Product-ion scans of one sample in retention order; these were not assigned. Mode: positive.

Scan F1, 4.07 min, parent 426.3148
89.063 <34.24>, 113.096 <27.93>, 117.093 <28.82>, 121.077 <41.43>, 135.106 <27.93>, 153.093 <26.13>, 159.983 <20.71>, 163.110 <75.67>
175.101 <21.61>, 175.124 <23.42>, 177.132 <20.71>, 210.094 <23.42>, 233.175 <35.12>, 289.928 <35.12>, 305.140 <29.73>, 311.234 <32.44>
350.201 <42.34>, 356.146 <34.24>, 365.156 <100.00>, 367.276 <34.24>, 378.960 <23.42>, 394.688 <20.71>

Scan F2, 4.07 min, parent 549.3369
89.062 <11.00>, 102.072 <8.92>, 121.099 <6.43>, 124.080 <11.62>, 133.087 <33.40>, 168.110 <7.06>, 177.113 <8.30>, 183.113 <6.85>
188.103 <6.64>, 199.127 <17.43>, 208.132 <10.17>, 210.120 <6.23>, 221.116 <8.30>, 233.070 <6.43>, 254.150 <7.89>, 325.926 <8.92>
471.350 <6.43>, 477.297 <6.23>, 489.286 <8.72>, 500.077 <6.64>, 521.183 <8.09>, 547.314 <100.00>

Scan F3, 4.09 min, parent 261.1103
88.073 <3.16>, 127.074 <4.17>, 172.993 <3.02>, 183.133 <3.02>, 257.928 <3.45>, 259.091 <2.59>, 261.111 <100.00>

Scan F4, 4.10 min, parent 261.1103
81.070 <6.18>, 174.087 <11.48>, 176.068 <7.73>, 188.924 <6.62>, 203.005 <9.27>, 221.028 <5.30>, 230.779 <6.18>, 237.935 <6.40>
247.031 <7.95>, 261.113 <100.00>

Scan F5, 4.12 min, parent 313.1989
79.054 <8.15>, 95.046 <7.59>, 120.092 <6.46>, 135.115 <7.59>, 163.111 <8.71>, 167.090 <7.31>, 187.110 <9.55>, 199.020 <5.34>
215.055 <5.90>, 229.102 <7.03>, 245.103 <6.18>, 269.081 <8.71>, 269.194 <6.18>, 279.163 <10.96>, 290.052 <8.43>, 291.047 <5.06>
293.248 <5.06>, 305.365 <6.74>, 307.041 <9.55>, 311.147 <14.05>, 311.220 <6.74>, 313.198 <100.00>

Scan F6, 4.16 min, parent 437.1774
81.068 <10.93>, 87.045 <12.54>, 93.067 <9.00>, 115.071 <9.97>, 133.976 <8.04>, 135.116 <8.68>, 152.063 <9.64>, 161.136 <6.43>
200.152 <8.36>, 205.161 <8.36>, 257.119 <9.33>, 301.957 <9.00>, 317.143 <14.15>, 335.068 <8.36>, 347.034 <7.40>, 373.051 <6.75>
377.166 <12.22>, 405.283 <9.97>, 421.238 <9.97>, 427.084 <9.97>, 435.332 <7.71>, 437.181 <100.00>

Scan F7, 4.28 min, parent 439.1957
83.010 <9.03>, 99.080 <10.77>, 117.075 <8.33>, 183.119 <14.23>, 199.133 <9.03>, 214.146 <11.11>, 251.145 <11.11>, 275.164 <11.11>
287.164 <7.98>, 295.192 <7.98>, 319.150 <15.62>, 343.733 <10.07>, 373.843 <12.50>, 379.171 <43.07>, 380.176 <11.80>, 392.079 <8.33>
403.210 <9.38>, 403.676 <11.46>, 437.189 <21.53>, 437.228 <11.80>, 437.308 <11.11>, 439.197 <100.00>

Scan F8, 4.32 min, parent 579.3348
89.060 <1.28>, 123.945 <1.60>, 126.020 <1.12>, 151.098 <1.23>, 159.120 <1.39>, 163.146 <1.18>, 195.102 <1.66>, 227.116 <2.19>
237.136 <1.50>, 370.032 <1.34>, 375.661 <1.55>, 385.219 <1.18>, 429.114 <1.18>, 464.237 <1.23>, 497.333 <1.23>, 516.622 <2.08>
556.965 <2.24>, 559.237 <1.23>, 560.396 <1.23>, 577.125 <1.34>, 577.343 <3.21>, 579.335 <100.00>

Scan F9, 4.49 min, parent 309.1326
107.083 <10.58>, 125.097 <23.43>, 126.097 <5.40>, 138.054 <6.76>, 141.012 <5.40>, 145.102 <5.40>, 149.022 <5.40>, 167.914 <6.08>
179.044 <6.98>, 192.890 <5.40>, 227.124 <4.50>, 230.888 <4.50>, 248.079 <7.66>, 249.112 <6.53>, 282.062 <3.83>, 302.370 <6.08>
307.130 <4.50>, 309.133 <100.00>

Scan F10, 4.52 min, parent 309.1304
89.060 <5.11>, 95.048 <4.09>, 107.086 <8.70>, 109.066 <10.49>, 110.104 <5.88>, 125.102 <9.72>, 128.063 <7.67>, 150.973 <8.18>
151.090 <8.70>, 191.140 <5.11>, 223.095 <6.40>, 272.876 <6.65>, 292.109 <9.46>, 309.134 <100.00>

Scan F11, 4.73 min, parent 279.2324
93.069 <7.12>, 95.084 <17.53>, 105.038 <6.03>, 109.106 <6.57>, 117.049 <9.04>, 121.100 <10.14>, 135.074 <7.95>, 139.113 <8.22>
145.104 <6.85>, 151.155 <12.33>, 161.136 <6.85>, 165.134 <6.30>, 173.146 <12.05>, 179.149 <9.86>, 185.090 <12.33>, 221.106 <9.04>
236.940 <8.22>, 238.117 <10.69>, 252.241 <7.67>, 255.952 <10.69>, 261.218 <6.57>, 279.235 <100.00>

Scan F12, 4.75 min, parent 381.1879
121.100 <13.43>, 145.098 <4.61>, 171.141 <3.07>, 179.145 <3.07>, 182.124 <2.81>, 194.984 <2.94>, 202.018 <3.84>, 210.089 <3.71>
227.196 <3.07>, 261.149 <14.06>, 262.146 <6.01>, 319.069 <3.32>, 319.150 <3.45>, 321.169 <17.65>, 322.177 <4.48>, 323.146 <7.54>
330.335 <3.84>, 364.182 <4.48>, 366.998 <4.61>, 379.167 <4.73>, 379.218 <5.37>, 381.191 <100.00>

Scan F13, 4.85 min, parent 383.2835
89.056 <1.14>, 133.089 <2.17>, 171.139 <100.00>, 172.142 <12.73>, 203.144 <1.04>, 365.255 <10.46>, 366.255 <2.72>, 367.259 <1.01>
381.195 <1.22>

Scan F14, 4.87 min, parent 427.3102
89.060 <2.47>, 133.086 <2.53>, 171.138 <100.00>, 172.143 <9.95>, 173.143 <1.74>, 177.112 <1.05>, 409.279 <14.15>, 410.280 <4.90>
427.308 <3.15>

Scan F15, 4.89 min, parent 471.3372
89.060 <3.25>, 133.085 <3.10>, 171.138 <100.00>, 172.141 <12.61>, 173.144 <1.07>, 177.110 <1.08>, 303.216 <1.20>, 453.306 <17.33>
454.310 <5.48>, 455.311 <1.83>, 469.203 <1.87>, 471.332 <4.14>

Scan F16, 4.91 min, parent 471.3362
89.061 <3.12>, 133.087 <2.52>, 171.138 <100.00>, 172.141 <10.79>, 173.144 <1.25>, 177.111 <1.90>, 453.305 <17.85>, 454.311 <5.41>
471.338 <3.37>

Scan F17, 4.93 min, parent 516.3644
89.060 <3.77>, 133.086 <4.48>, 171.138 <100.00>, 172.142 <10.99>, 177.112 <2.35>, 303.219 <1.36>, 375.200 <1.02>, 497.334 <18.41>
498.336 <4.98>, 499.337 <1.28>, 514.358 <20.53>, 516.367 <1.36>

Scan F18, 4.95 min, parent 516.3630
89.060 <4.10>, 133.087 <4.27>, 171.138 <100.00>, 172.142 <9.56>, 173.145 <1.09>, 177.112 <3.19>, 497.332 <16.77>, 498.333 <4.76>
514.357 <18.62>, 516.364 <1.01>

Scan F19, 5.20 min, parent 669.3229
131.036 <3.59>, 168.108 <9.43>, 173.112 <3.74>, 179.108 <5.39>, 183.121 <4.64>, 262.156 <3.59>, 283.172 <4.94>, 323.230 <4.79>
337.136 <4.79>, 343.139 <5.84>, 357.147 <100.00>, 358.148 <17.81>, 359.116 <3.59>, 359.162 <4.49>, 375.165 <5.99>, 377.035 <4.34>
477.169 <5.39>, 489.250 <4.04>, 489.345 <6.14>, 542.204 <4.34>, 666.382 <3.74>, 669.314 <12.57>

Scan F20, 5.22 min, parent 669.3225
164.091 <5.14>, 165.087 <5.14>, 180.984 <4.64>, 181.108 <5.80>, 231.036 <4.48>, 249.115 <9.45>, 287.945 <4.97>, 321.151 <6.14>
323.178 <4.97>, 357.078 <10.28>, 357.148 <100.00>, 358.153 <11.28>, 359.141 <10.11>, 411.198 <9.95>, 424.191 <5.47>, 533.915 <6.30>
571.336 <4.81>, 606.320 <4.64>, 609.293 <5.47>, 659.066 <4.64>, 667.324 <5.14>, 669.315 <19.74>

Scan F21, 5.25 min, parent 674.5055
117.093 <47.41>, 147.080 <14.09>, 205.022 <20.19>, 217.159 <14.55>, 237.136 <15.49>, 241.174 <15.03>, 255.171 <20.65>, 294.231 <15.03>
330.210 <18.31>, 357.139 <33.81>, 359.132 <19.71>, 359.160 <14.55>, 378.166 <15.03>, 393.280 <15.03>, 479.244 <17.83>, 552.323 <14.09>
600.309 <14.55>, 656.331 <13.61>, 657.470 <30.52>, 671.354 <32.40>, 672.349 <13.61>, 674.513 <100.00>

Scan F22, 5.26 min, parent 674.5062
97.061 <21.19>, 98.987 <25.42>, 117.090 <77.98>, 129.058 <20.34>, 187.148 <23.73>, 233.175 <28.81>, 293.180 <20.34>, 335.172 <22.03>
357.147 <42.38>, 359.146 <54.25>, 360.144 <39.82>, 374.769 <23.73>, 375.150 <21.19>, 391.168 <34.74>, 450.295 <26.27>, 463.139 <26.27>
551.271 <22.03>, 557.295 <22.03>, 563.022 <23.73>, 572.741 <22.03>, 657.461 <27.95>, 674.511 <100.00>

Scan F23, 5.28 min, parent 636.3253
93.073 <20.70>, 110.033 <15.86>, 145.105 <18.51>, 171.118 <29.96>, 183.116 <23.35>, 199.150 <100.00>, 257.188 <55.52>, 259.167 <26.88>
281.760 <18.07>, 286.114 <18.51>, 341.711 <18.07>, 377.243 <15.42>, 439.239 <21.58>, 497.266 <22.46>, 557.307 <50.68>, 558.315 <21.58>
558.420 <14.98>, 559.282 <45.83>, 560.275 <23.79>, 579.276 <70.51>, 580.267 <16.30>, 581.256 <25.56>

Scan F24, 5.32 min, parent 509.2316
109.101 <11.77>, 115.058 <10.22>, 117.069 <13.32>, 141.068 <11.46>, 142.029 <9.29>, 144.096 <10.53>, 165.100 <10.22>, 175.111 <8.67>
198.004 <9.91>, 201.181 <8.67>, 269.123 <10.22>, 307.186 <10.22>, 331.228 <10.53>, 389.188 <13.32>, 390.197 <8.98>, 391.241 <9.59>
445.129 <9.91>, 449.231 <11.46>, 451.204 <10.22>, 465.136 <8.98>, 473.363 <15.17>, 509.236 <100.00>

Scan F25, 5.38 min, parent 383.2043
83.011 <6.76>, 125.094 <6.76>, 130.077 <8.17>, 144.089 <8.73>, 171.118 <7.89>, 181.119 <8.17>, 185.114 <7.32>, 266.185 <5.07>
367.214 <6.76>, 381.057 <6.76>, 381.173 <5.07>, 381.250 <5.63>, 383.205 <100.00>

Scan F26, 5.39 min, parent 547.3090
87.046 <1.79>, 129.057 <1.95>, 135.083 <1.71>, 137.099 <2.18>, 141.088 <1.95>, 153.029 <2.96>, 171.142 <3.27>, 172.149 <1.95>
191.112 <1.79>, 201.979 <1.64>, 205.114 <3.12>, 304.228 <2.18>, 315.195 <1.87>, 351.218 <5.22>, 363.259 <1.95>, 411.243 <2.65>
431.252 <2.34>, 464.984 <2.49>, 503.611 <3.12>, 545.327 <2.88>, 545.376 <3.74>, 547.310 <100.00>

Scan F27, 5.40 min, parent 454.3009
124.122 <3.55>, 133.083 <3.93>, 145.101 <3.17>, 161.084 <3.93>, 171.139 <100.00>, 172.141 <20.56>, 173.002 <3.93>, 173.147 <7.74>
240.982 <3.30>, 262.153 <3.17>, 269.803 <4.06>, 331.191 <5.96>, 349.138 <5.33>, 357.142 <4.70>, 371.178 <4.19>, 391.217 <3.30>
406.163 <3.43>, 409.275 <8.76>, 410.305 <6.35>, 423.168 <5.08>, 430.213 <3.93>, 454.301 <28.30>

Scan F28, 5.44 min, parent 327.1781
85.072 <1.87>, 91.054 <4.72>, 92.057 <2.28>, 95.090 <3.01>, 123.117 <3.50>, 131.092 <3.67>, 149.119 <1.79>, 153.057 <1.71>
159.009 <1.71>, 185.029 <1.79>, 189.168 <2.93>, 193.189 <1.71>, 209.062 <2.12>, 209.113 <2.36>, 250.998 <1.95>, 267.100 <1.95>
267.187 <2.77>, 303.192 <2.69>, 309.271 <1.71>, 325.158 <2.69>, 325.265 <1.95>, 327.178 <100.00>

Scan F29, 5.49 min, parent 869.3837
95.086 <8.65>, 141.070 <8.95>, 144.092 <9.55>, 184.077 <9.85>, 211.004 <11.05>, 215.127 <11.64>, 235.142 <8.36>, 249.192 <11.64>
258.982 <8.36>, 309.191 <8.65>, 424.696 <9.55>, 486.265 <8.36>, 551.363 <8.65>, 569.286 <8.36>, 588.317 <8.95>, 630.305 <9.25>
691.312 <8.95>, 786.770 <9.85>, 809.361 <23.88>, 810.373 <16.13>, 866.456 <9.85>, 869.380 <100.00>

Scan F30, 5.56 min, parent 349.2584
81.073 <3.47>, 82.081 <1.37>, 95.086 <14.66>, 96.087 <1.68>, 99.986 <1.06>, 109.101 <4.64>, 133.086 <2.02>, 151.149 <15.31>
152.153 <4.39>, 156.148 <1.17>, 177.112 <1.41>, 195.123 <1.37>, 197.147 <1.20>, 199.171 <100.00>, 200.173 <11.71>, 201.179 <1.13>
211.168 <11.77>, 271.149 <1.65>, 271.192 <8.62>, 272.189 <1.58>, 289.979 <1.20>, 347.184 <1.89>

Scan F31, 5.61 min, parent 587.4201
89.060 <4.15>, 133.086 <6.12>, 177.113 <2.40>, 199.170 <100.00>, 200.173 <15.04>, 201.175 <1.20>, 419.230 <1.51>, 569.389 <16.70>
570.396 <4.12>, 587.420 <12.99>

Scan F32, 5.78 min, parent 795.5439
86.097 <2.54>, 131.068 <2.54>, 197.983 <2.62>, 223.067 <2.62>, 242.074 <2.62>, 270.229 <2.24>, 283.181 <2.85>, 291.229 <2.31>
357.271 <2.78>, 435.225 <3.47>, 449.170 <2.24>, 454.288 <2.24>, 497.228 <2.24>, 735.357 <3.85>, 737.369 <3.62>, 740.528 <2.39>
779.974 <3.01>, 788.500 <2.47>, 791.586 <4.01>, 792.459 <3.31>, 793.482 <2.31>, 795.544 <100.00>

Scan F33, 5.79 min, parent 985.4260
117.069 <37.51>, 131.084 <36.73>, 167.092 <23.43>, 177.113 <32.81>, 193.097 <35.94>, 197.130 <43.74>, 201.997 <25.78>, 225.158 <25.00>
233.132 <24.22>, 321.218 <25.78>, 334.182 <33.59>, 351.076 <24.22>, 360.256 <25.78>, 386.194 <28.91>, 406.268 <25.00>, 683.335 <32.03>
863.407 <27.35>, 865.397 <32.03>, 867.394 <31.25>, 925.397 <50.00>, 926.421 <25.00>, 983.442 <100.00>

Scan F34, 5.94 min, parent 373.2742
97.023 <11.83>, 97.065 <16.91>, 107.087 <9.01>, 115.084 <6.76>, 123.083 <8.73>, 125.095 <8.17>, 135.119 <14.09>, 147.115 <9.86>
161.139 <6.76>, 179.181 <8.17>, 191.144 <8.45>, 203.182 <6.76>, 231.170 <7.32>, 249.167 <7.04>, 249.184 <8.17>, 285.187 <7.89>
297.237 <11.83>, 309.194 <7.60>, 315.142 <7.04>, 355.266 <7.32>, 371.283 <18.31>, 373.277 <100.00>

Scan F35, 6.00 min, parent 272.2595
90.057 <8.00>, 96.014 <8.86>, 111.070 <5.14>, 116.898 <5.71>, 135.010 <10.28>, 150.036 <14.28>, 170.885 <5.14>, 184.980 <5.43>
189.114 <5.14>, 211.133 <8.86>, 212.240 <24.85>, 230.245 <77.73>, 231.254 <11.43>, 254.248 <9.14>, 255.226 <6.00>, 272.260 <100.00>

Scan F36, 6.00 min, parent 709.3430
147.121 <6.27>, 163.151 <10.33>, 171.114 <6.64>, 185.097 <6.46>, 214.172 <7.56>, 255.233 <6.27>, 267.153 <7.75>, 287.708 <6.46>
469.258 <9.59>, 470.260 <8.67>, 529.273 <9.59>, 530.276 <6.09>, 535.266 <6.82>, 589.312 <13.84>, 610.073 <6.82>, 649.315 <16.42>
650.307 <7.56>, 692.378 <5.72>, 705.436 <8.49>, 706.384 <8.86>, 707.417 <100.00>, 709.346 <90.97>

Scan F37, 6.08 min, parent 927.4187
89.061 <6.77>, 121.104 <8.31>, 171.118 <9.08>, 181.107 <7.80>, 255.173 <5.24>, 291.241 <7.80>, 305.228 <7.67>, 306.234 <9.72>
365.249 <6.27>, 366.247 <7.67>, 627.311 <8.31>, 687.339 <7.03>, 747.359 <6.65>, 807.386 <11.89>, 831.191 <6.40>, 865.417 <5.63>
867.346 <7.67>, 867.411 <31.08>, 868.417 <9.97>, 925.442 <24.17>, 925.534 <6.65>, 927.418 <100.00>

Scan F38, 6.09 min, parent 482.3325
80.945 <4.95>, 87.043 <4.01>, 89.061 <5.08>, 121.065 <5.48>, 171.140 <4.81>, 199.170 <100.00>, 200.175 <13.37>, 203.121 <4.95>
227.197 <6.15>, 241.086 <4.68>, 265.167 <4.81>, 299.207 <4.28>, 304.233 <5.35>, 330.121 <4.14>, 359.226 <5.88>, 367.176 <3.88>
419.241 <9.89>, 474.148 <4.01>, 479.266 <10.30>, 480.165 <4.14>, 480.275 <8.83>, 482.332 <35.30>

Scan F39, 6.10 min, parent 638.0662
85.103 <31.27>, 89.060 <69.58>, 102.067 <18.59>, 133.086 <100.00>, 177.113 <41.41>, 188.106 <24.51>, 210.121 <24.23>, 221.139 <49.29>
247.206 <36.62>, 265.164 <23.66>, 291.229 <32.40>, 311.207 <23.94>, 377.247 <19.43>, 407.206 <32.96>, 421.283 <21.69>, 495.246 <24.51>
630.402 <45.92>, 635.337 <21.13>, 635.390 <25.63>, 636.078 <48.73>, 636.401 <29.57>, 638.065 <88.18>

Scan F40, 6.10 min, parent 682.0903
89.060 <49.54>, 124.081 <33.13>, 131.072 <21.98>, 133.085 <84.52>, 144.079 <37.16>, 177.114 <89.79>, 210.116 <31.27>, 227.203 <27.86>
232.131 <37.16>, 237.133 <22.29>, 247.203 <25.07>, 248.210 <20.13>, 291.233 <28.49>, 407.199 <21.06>, 451.243 <25.39>, 495.251 <20.74>
674.762 <20.74>, 675.115 <25.07>, 679.424 <52.93>, 680.102 <71.53>, 680.441 <100.00>, 682.092 <80.81>

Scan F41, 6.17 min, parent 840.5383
89.062 <2.45>, 133.086 <2.22>, 227.200 <4.13>, 228.205 <3.56>, 639.360 <2.14>, 836.589 <2.13>, 837.507 <6.45>, 837.589 <1.80>
838.006 <6.37>, 838.506 <2.88>, 838.578 <1.23>, 839.009 <1.54>, 840.539 <100.00>

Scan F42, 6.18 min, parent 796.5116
133.085 <2.21>, 227.201 <2.54>, 228.205 <2.58>, 595.332 <2.60>, 792.557 <2.32>, 793.476 <8.32>, 793.979 <5.15>, 794.475 <3.67>
796.512 <100.00>

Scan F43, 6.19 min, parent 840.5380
227.202 <4.58>, 228.204 <2.92>, 229.206 <1.72>, 639.364 <1.36>, 836.577 <3.16>, 837.503 <3.57>, 837.568 <1.61>, 837.997 <1.90>
838.508 <1.45>, 840.536 <100.00>

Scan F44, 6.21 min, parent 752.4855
227.201 <3.57>, 228.203 <1.83>, 551.303 <3.92>, 748.540 <1.36>, 749.451 <1.50>, 749.954 <1.31>, 752.486 <100.00>

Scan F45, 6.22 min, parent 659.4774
89.060 <5.29>, 133.086 <6.45>, 177.113 <2.29>, 227.201 <100.00>, 228.204 <15.89>, 229.207 <1.17>, 271.229 <1.02>, 463.253 <1.45>
641.446 <10.59>, 642.451 <3.24>, 659.477 <14.40>

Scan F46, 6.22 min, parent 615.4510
89.060 <4.71>, 133.086 <5.61>, 177.113 <2.14>, 221.138 <1.29>, 227.201 <100.00>, 228.204 <15.65>, 229.208 <1.41>, 359.280 <1.29>
419.226 <1.34>, 597.421 <16.36>, 598.423 <5.48>, 599.427 <1.10>, 615.451 <17.35>

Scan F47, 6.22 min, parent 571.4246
89.060 <3.92>, 133.086 <4.53>, 177.112 <1.56>, 227.201 <100.00>, 228.204 <14.54>, 229.207 <1.69>, 553.394 <12.62>, 554.399 <4.65>
555.401 <1.14>, 571.425 <8.21>

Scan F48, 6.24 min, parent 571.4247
89.060 <3.30>, 133.086 <4.23>, 177.113 <2.26>, 227.201 <100.00>, 228.204 <15.52>, 229.207 <1.48>, 553.396 <20.26>, 554.397 <6.59>
555.401 <1.25>, 571.425 <11.67>

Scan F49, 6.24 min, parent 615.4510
89.060 <4.55>, 133.086 <5.19>, 177.113 <2.04>, 227.201 <100.00>, 228.205 <14.22>, 229.206 <1.74>, 597.420 <11.28>, 598.424 <4.03>
615.451 <12.20>

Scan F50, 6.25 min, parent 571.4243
89.060 <3.67>, 133.086 <3.42>, 177.112 <1.68>, 227.201 <100.00>, 228.204 <15.55>, 229.206 <1.18>, 553.395 <15.47>, 554.399 <4.57>
571.425 <8.95>

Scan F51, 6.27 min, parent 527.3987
89.060 <3.27>, 133.086 <3.44>, 177.113 <1.14>, 227.201 <100.00>, 228.205 <15.62>, 229.207 <2.05>, 509.369 <15.72>, 510.372 <5.07>
527.398 <4.87>

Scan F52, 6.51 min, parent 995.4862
269.126 <7.53>, 283.179 <7.35>, 414.017 <6.09>, 438.242 <5.73>, 504.295 <5.55>, 575.330 <10.75>, 635.344 <6.63>, 695.383 <10.57>
697.392 <7.53>, 755.395 <8.25>, 789.140 <5.91>, 817.424 <10.03>, 825.472 <6.09>, 830.010 <5.73>, 916.221 <6.27>, 924.299 <6.63>
935.464 <6.45>, 935.513 <9.32>, 936.457 <9.86>, 993.516 <7.17>, 993.593 <5.73>, 995.492 <100.00>

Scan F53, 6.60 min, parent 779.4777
132.106 <3.90>, 133.091 <3.75>, 141.110 <2.58>, 177.112 <4.12>, 202.118 <2.35>, 205.119 <2.35>, 219.176 <3.31>, 227.201 <11.41>
229.207 <2.94>, 242.287 <2.43>, 325.226 <2.35>, 325.268 <4.05>, 371.175 <2.94>, 543.327 <5.15>, 636.959 <2.35>, 723.374 <10.01>
741.718 <2.65>, 758.416 <2.35>, 775.520 <8.17>, 776.525 <3.53>, 777.466 <6.84>, 779.475 <100.00>

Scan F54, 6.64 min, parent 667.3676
89.062 <7.00>, 149.094 <4.85>, 149.134 <4.77>, 177.112 <6.77>, 227.202 <79.83>, 228.204 <10.85>, 325.276 <18.01>, 367.259 <5.23>
427.283 <4.15>, 485.315 <4.23>, 487.307 <11.85>, 545.346 <7.46>, 547.324 <19.62>, 548.331 <5.92>, 605.372 <5.15>, 607.339 <18.62>
608.347 <9.84>, 641.444 <6.30>, 651.469 <4.39>, 664.449 <7.54>, 665.379 <18.31>, 667.366 <100.00>

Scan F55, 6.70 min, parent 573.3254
89.061 <5.87>, 95.086 <2.97>, 133.085 <5.93>, 177.111 <2.91>, 219.125 <2.27>, 242.286 <2.33>, 243.120 <2.62>, 255.232 <5.29>
256.233 <2.97>, 259.242 <6.63>, 283.183 <2.38>, 315.266 <2.85>, 319.130 <3.55>, 410.755 <2.73>, 452.302 <2.50>, 499.332 <4.60>
501.300 <9.25>, 511.343 <3.02>, 570.453 <3.49>, 570.858 <3.38>, 571.385 <3.02>, 573.324 <100.00>

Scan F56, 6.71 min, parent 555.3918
89.060 <1.63>, 133.085 <3.00>, 166.093 <1.29>, 203.180 <1.19>, 227.201 <100.00>, 228.205 <17.61>, 249.136 <1.74>, 255.231 <5.12>
256.235 <2.26>, 257.223 <1.55>, 509.375 <1.21>, 513.334 <1.12>, 537.360 <3.09>, 553.332 <5.44>, 555.389 <9.88>

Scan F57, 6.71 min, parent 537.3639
87.045 <3.88>, 115.080 <2.30>, 122.065 <1.89>, 125.064 <1.73>, 133.104 <2.20>, 146.108 <2.50>, 166.095 <2.35>, 183.173 <1.79>
199.130 <1.73>, 227.158 <3.06>, 227.201 <100.00>, 228.205 <24.50>, 251.058 <1.73>, 255.232 <6.02>, 307.272 <3.83>, 309.283 <1.99>
373.183 <1.84>, 498.276 <2.55>, 530.324 <1.84>, 532.761 <1.73>, 533.813 <2.50>, 534.329 <5.87>

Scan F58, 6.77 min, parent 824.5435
255.233 <2.78>, 256.235 <2.85>, 257.241 <1.19>, 595.332 <2.98>, 820.590 <1.98>, 821.596 <1.23>, 824.543 <100.00>

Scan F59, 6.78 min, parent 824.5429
255.231 <2.49>, 256.235 <2.63>, 257.238 <1.30>, 595.330 <2.89>, 820.588 <2.44>, 824.543 <100.00>

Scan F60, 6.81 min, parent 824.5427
255.233 <2.91>, 256.237 <1.91>, 257.238 <1.40>, 595.334 <2.98>, 820.570 <1.60>, 821.598 <2.53>, 824.543 <100.00>

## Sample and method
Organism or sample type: Homo sapiens
Acquired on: maXis
Study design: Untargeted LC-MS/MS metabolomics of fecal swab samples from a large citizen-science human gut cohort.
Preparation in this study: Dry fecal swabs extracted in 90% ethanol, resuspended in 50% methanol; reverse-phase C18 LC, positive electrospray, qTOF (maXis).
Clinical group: unhealthy (not otherwise specified)
Extract: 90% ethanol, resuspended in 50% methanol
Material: feces
Study: AmericanGut3K dataset
Accession: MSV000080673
